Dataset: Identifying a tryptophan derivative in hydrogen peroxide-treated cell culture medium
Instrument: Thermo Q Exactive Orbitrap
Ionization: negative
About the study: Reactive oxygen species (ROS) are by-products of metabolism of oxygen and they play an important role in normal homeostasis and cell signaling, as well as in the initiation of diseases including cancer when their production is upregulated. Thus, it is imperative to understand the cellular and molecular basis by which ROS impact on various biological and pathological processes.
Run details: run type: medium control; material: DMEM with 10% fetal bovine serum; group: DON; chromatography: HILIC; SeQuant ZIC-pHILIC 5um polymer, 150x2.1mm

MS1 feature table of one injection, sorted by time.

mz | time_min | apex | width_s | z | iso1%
324.9797 | 7.47 | 2.6e4 | 14 | - | -
340.1204 | 7.47 | 2.6e4 | 12 | - | -
128.0086 | 7.47 | 2.4e4 | 9 | - | -
303.0361 | 7.47 | 2.2e4 | 9 | - | -
127.9891 | 7.47 | 2.2e4 | 10 | - | -
91.0056 | 7.47 | 2.1e4 | 9 | - | -
166.9873 | 7.47 | 1.8e4 | 14 | - | -
316.1105 | 7.49 | 3.5e4 | 19 | - | -
128.0078 | 7.49 | 2.3e4 | 18 | - | -
213.0144 | 7.49 | 2.3e4 | 8 | - | -
129.0578 | 7.51 | 1.2e5 | 8 | - | -
235.9916 | 7.51 | 5.1e4 | 8 | - | -
103.0138 | 7.51 | 4.2e4 | 18 | - | -
91.0389 | 7.53 | 4.5e4 | 5 | - | -
298.9876 | 7.56 | 3.1e4 | 8 | - | -
93.0178 | 7.58 | 5.0e4 | 68 | - | -
383.9659 | 7.58 | 1.9e4 | 8 | - | -
119.0339 | 7.60 | 5.9e4 | 19 | - | -
192.0273 | 7.60 | 5.8e4 | 14 | - | -
224.8707 | 7.60 | 3.5e4 | 18 | - | -
276.9930 | 7.60 | 3.2e4 | 9 | - | -
146.9980 | 7.62 | 3.3e4 | 20 | - | -
248.8933 | 7.62 | 2.4e4 | 8 | - | -
339.9274 | 7.66 | 1.1e5 | 19 | 1 | 17
121.0284 | 7.66 | 6.9e4 | 14 | - | -
401.8991 | 7.66 | 5.4e4 | 15 | - | -
162.9390 | 7.66 | 5.1e4 | 17 | - | -
267.0735 | 7.66 | 5.1e4 | 19 | - | -
91.0389 | 7.66 | 5.1e4 | 19 | - | -
222.8738 | 7.66 | 3.5e4 | 19 | - | -
164.9630 | 7.66 | 3.2e4 | 17 | - | -
357.9382 | 7.66 | 3.1e4 | 19 | - | -
199.0466 | 7.66 | 3.0e4 | 17 | - | -
358.0543 | 7.66 | 2.8e4 | 17 | - | -
417.8734 | 7.66 | 1.6e4 | 14 | - | -
251.8899 | 7.68 | 1.3e5 | 11 | 1 | 15
316.9212 | 7.68 | 1.2e5 | 15 | - | -
146.9332 | 7.68 | 3.7e4 | 18 | - | -
104.0244 | 7.68 | 3.4e4 | 28 | - | -
310.9044 | 7.68 | 2.3e4 | 13 | - | -
